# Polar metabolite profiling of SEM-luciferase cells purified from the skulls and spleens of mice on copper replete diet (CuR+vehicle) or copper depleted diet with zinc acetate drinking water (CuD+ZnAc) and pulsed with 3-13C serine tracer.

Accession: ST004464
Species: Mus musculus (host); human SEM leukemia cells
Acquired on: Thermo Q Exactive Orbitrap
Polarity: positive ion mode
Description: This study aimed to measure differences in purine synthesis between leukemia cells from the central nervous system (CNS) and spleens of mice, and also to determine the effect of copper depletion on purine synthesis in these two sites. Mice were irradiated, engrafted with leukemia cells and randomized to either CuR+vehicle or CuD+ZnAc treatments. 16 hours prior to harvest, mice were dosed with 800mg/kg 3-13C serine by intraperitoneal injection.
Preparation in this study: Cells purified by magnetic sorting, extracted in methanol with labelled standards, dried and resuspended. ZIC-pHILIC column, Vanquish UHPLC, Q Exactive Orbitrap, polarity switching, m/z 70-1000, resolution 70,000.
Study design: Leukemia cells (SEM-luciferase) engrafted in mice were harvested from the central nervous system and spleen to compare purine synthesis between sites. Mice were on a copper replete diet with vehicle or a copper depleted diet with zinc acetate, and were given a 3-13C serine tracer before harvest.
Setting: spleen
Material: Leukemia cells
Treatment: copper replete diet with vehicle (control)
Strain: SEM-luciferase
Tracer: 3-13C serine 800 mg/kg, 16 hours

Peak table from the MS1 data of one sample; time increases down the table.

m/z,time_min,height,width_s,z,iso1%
772.584,9.60,3.5e5,8,-,-
798.084,9.60,3.1e5,9,-,-
110.071,9.60,2.6e5,19,-,-
708.455,9.60,2.5e5,6,-,-
142.039,9.60,2.4e5,9,-,-
282.907,9.60,2.4e5,11,-,-
759.541,9.60,2.4e5,8,-,-
85.788,9.60,2.2e5,8,-,-
668.064,9.60,2.2e5,6,-,-
506.224,9.60,2.1e5,11,-,-
104.120,9.60,1.9e5,13,-,-
917.604,9.62,1.2e6,8,1,26
950.610,9.62,1.1e6,8,-,-
988.117,9.62,9.5e5,9,1,39
646.550,9.62,9.4e5,9,2,56
576.040,9.62,7.8e5,6,-,-
728.051,9.62,7.3e5,9,-,-
913.604,9.62,6.0e5,7,-,-
838.090,9.62,5.9e5,13,1,66
951.113,9.62,5.8e5,9,-,-
918.107,9.62,5.7e5,8,-,-
979.115,9.62,4.9e5,11,-,-
342.996,9.62,4.8e5,18,-,-
668.564,9.62,4.6e5,11,-,-
717.560,9.62,3.7e5,11,-,-
869.073,9.62,3.5e5,7,-,-
78.454,9.62,3.5e5,11,-,-
858.083,9.62,3.1e5,7,-,-
549.045,9.62,2.9e5,16,-,-
94.124,9.62,2.5e5,5,-,-
119.035,9.62,2.4e5,23,-,-
85.789,9.62,2.3e5,8,-,-
635.559,9.64,1.5e6,8,2,39
587.032,9.64,1.3e6,11,-,-
284.033,9.64,9.1e5,17,-,-
653.040,9.64,8.5e5,14,1,40
532.086,9.64,8.3e5,18,-,-
842.591,9.64,8.0e5,7,2,82
70.120,9.64,7.1e5,13,-,-
820.576,9.64,6.5e5,8,2,64
750.567,9.64,5.9e5,5,-,-
70.119,9.64,5.3e5,11,-,-
758.060,9.64,5.1e5,16,-,-
794.062,9.64,4.3e5,14,-,-
353.098,9.64,4.2e5,15,-,-
78.455,9.64,4.1e5,10,-,-
232.096,9.64,4.1e5,17,-,-
983.617,9.64,3.9e5,7,2,85
70.760,9.64,3.1e5,14,-,-
187.071,9.64,3.0e5,21,-,-
70.232,9.64,2.1e5,6,-,-
787.572,9.66,8.6e5,36,-,-
104.079,9.66,7.0e5,16,-,-
407.085,9.66,6.7e5,14,-,-
810.588,9.66,6.3e5,6,-,-
679.555,9.66,6.3e5,10,2,53
233.062,9.66,5.1e5,15,-,-
138.042,9.66,4.4e5,16,-,-
465.991,9.66,4.2e5,11,-,-
326.082,9.66,3.5e5,15,-,-
142.030,9.68,1.4e6,17,-,-
283.049,9.68,1.2e6,11,-,-
141.980,9.68,4.9e5,21,-,-
80.973,9.68,2.6e5,22,-,-
104.117,9.68,2.3e5,17,-,-
312.103,9.68,2.2e5,62,-,-
141.981,9.70,4.6e5,8,-,-
142.035,9.70,3.6e5,16,-,-
234.140,9.70,2.1e5,11,-,-
755.058,9.72,7.2e5,6,-,-
825.570,9.72,6.8e5,6,-,-
684.548,9.72,4.2e5,10,-,-
439.144,9.72,3.8e5,13,-,-
858.580,9.72,3.6e5,10,-,-
326.995,9.72,3.5e5,34,-,-
513.028,9.72,2.8e5,21,-,-
533.089,9.72,2.6e5,17,-,-
755.560,9.72,2.5e5,6,-,-
352.047,9.72,2.2e5,6,-,-
234.104,9.72,2.0e5,11,-,-
804.048,9.74,1.6e6,8,1,19
945.074,9.74,7.1e5,6,-,-
133.060,9.74,2.7e5,33,-,-
870.061,9.74,2.6e5,6,-,-
708.455,9.74,1.7e5,8,-,-
248.071,9.74,1.5e5,11,-,-
98.984,9.76,3.6e5,41,-,-
129.065,9.76,2.3e5,91,-,-
181.060,9.76,2.2e5,51,-,-
577.380,9.76,1.4e5,17,-,-
131.085,9.76,1.4e5,8,-,-
761.006,9.78,6.6e5,7,-,-
902.029,9.78,5.4e5,6,-,-
204.132,9.78,4.4e5,17,-,-
685.009,9.78,3.4e5,8,-,-
782.988,9.78,2.1e5,7,-,-
522.008,9.79,3.7e5,8,-,-
165.011,9.79,3.5e5,26,-,-
543.990,9.79,3.3e5,11,-,-
402.982,9.79,2.9e5,11,-,-
210.074,9.79,2.8e5,25,-,-
641.966,9.79,2.5e5,9,-,-
232.077,9.79,2.4e5,22,-,-
214.069,9.79,2.0e5,55,-,-
278.089,9.79,1.9e5,15,-,-
205.033,9.81,1.3e6,30,-,-
221.074,9.81,9.9e5,14,-,-
146.081,9.81,4.9e5,46,-,-
232.136,9.81,4.4e5,21,-,-
422.956,9.81,4.2e5,20,-,-
372.027,9.81,3.3e5,13,-,-
297.073,9.81,2.7e5,10,-,-
747.084,9.81,1.8e5,10,-,-
486.955,9.81,1.5e5,10,-,-
175.071,9.83,9.2e5,26,-,-
606.063,9.83,7.2e5,11,-,-
435.194,9.83,2.3e5,63,-,-
158.044,9.83,2.2e5,31,-,-
650.434,9.83,2.1e5,14,-,-
283.958,9.83,2.0e5,24,-,-
619.984,9.83,2.0e5,6,-,-
142.072,9.83,2.0e5,10,-,-
686.973,9.83,2.0e5,9,-,-
71.939,9.83,1.9e5,31,-,-
752.482,9.83,1.8e5,9,-,-
388.235,9.83,1.8e5,37,-,-
244.076,9.83,1.3e5,11,-,-
142.021,9.85,6.3e5,7,-,-
179.981,9.85,4.4e5,30,-,-
379.917,9.85,3.2e5,16,-,-
844.408,9.85,2.8e5,23,-,-
466.067,9.85,2.7e5,23,-,-
419.091,9.85,2.2e5,18,-,-
142.122,9.85,1.4e5,10,-,-
185.989,9.87,3.4e5,44,-,-
217.079,9.87,2.9e5,69,-,-
403.096,9.87,2.6e5,21,-,-
140.070,9.87,2.2e5,36,-,-
263.068,9.87,2.2e5,26,-,-
370.047,9.87,1.7e5,8,-,-
334.076,9.87,1.5e5,14,-,-
248.081,9.89,6.3e5,15,-,-
491.978,9.89,5.5e5,15,-,-
409.089,9.89,3.2e5,17,-,-
182.080,9.89,3.1e5,86,-,-
307.054,9.89,2.6e5,40,-,-
607.066,9.89,2.3e5,9,-,-
297.123,9.89,2.2e5,55,-,-
347.058,9.89,1.7e5,13,-,-
632.993,9.89,1.6e5,11,-,-
70.065,9.89,1.4e5,8,-,-
253.098,9.91,9.4e5,117,-,-
402.034,9.91,9.2e5,13,-,-
294.092,9.91,6.7e5,48,-,-
104.112,9.91,5.3e5,42,-,-
299.958,9.91,4.5e5,17,-,-
502.914,9.91,3.9e5,14,-,-
459.876,9.91,3.6e5,7,-,-
358.081,9.91,2.7e5,26,-,-
443.917,9.91,2.0e5,13,-,-
269.203,9.91,1.9e5,13,-,-
236.091,9.91,1.8e5,24,-,-
220.115,9.91,1.5e5,11,-,-
245.059,9.91,1.5e5,25,-,-
487.031,9.91,1.4e5,10,-,-
614.450,9.91,1.4e5,11,-,-
213.158,9.91,1.1e5,24,-,-
476.064,9.93,9.2e5,11,1,16
319.147,9.93,3.6e5,11,-,-
543.041,9.93,2.8e5,13,-,-
475.066,9.93,2.2e5,15,-,-
570.424,9.93,2.0e5,41,-,-
257.047,9.93,2.0e5,17,-,-
343.090,9.93,1.6e5,29,-,-
87.091,9.93,1.2e5,8,-,-
283.010,9.95,3.1e5,17,-,-
141.018,9.95,1.7e5,30,-,-
209.152,9.95,1.6e5,167,-,-
380.318,9.95,1.4e5,11,-,-
304.068,9.95,1.4e5,17,-,-
245.188,9.95,1.4e5,10,-,-
256.169,9.95,1.2e5,17,-,-
142.947,9.97,3.7e5,31,-,-
357.039,9.97,2.7e5,8,-,-
310.100,9.99,2.0e5,33,-,-
245.107,9.99,1.9e5,17,-,-
200.091,9.99,1.3e5,10,-,-
267.188,9.99,1.3e5,13,-,-
135.080,9.99,1.2e5,17,-,-
184.081,10.00,4.9e5,54,-,-
424.066,10.00,3.4e5,18,-,-
290.136,10.00,3.1e5,15,-,-
305.097,10.00,2.6e5,17,-,-
438.195,10.00,2.1e5,91,-,-
479.066,10.00,2.0e5,13,-,-
465.154,10.00,1.5e5,9,-,-
180.065,10.00,1.4e5,17,-,-
150.054,10.00,1.3e5,10,-,-
413.983,10.00,1.2e5,15,-,-
263.080,10.02,1.2e6,29,1,13
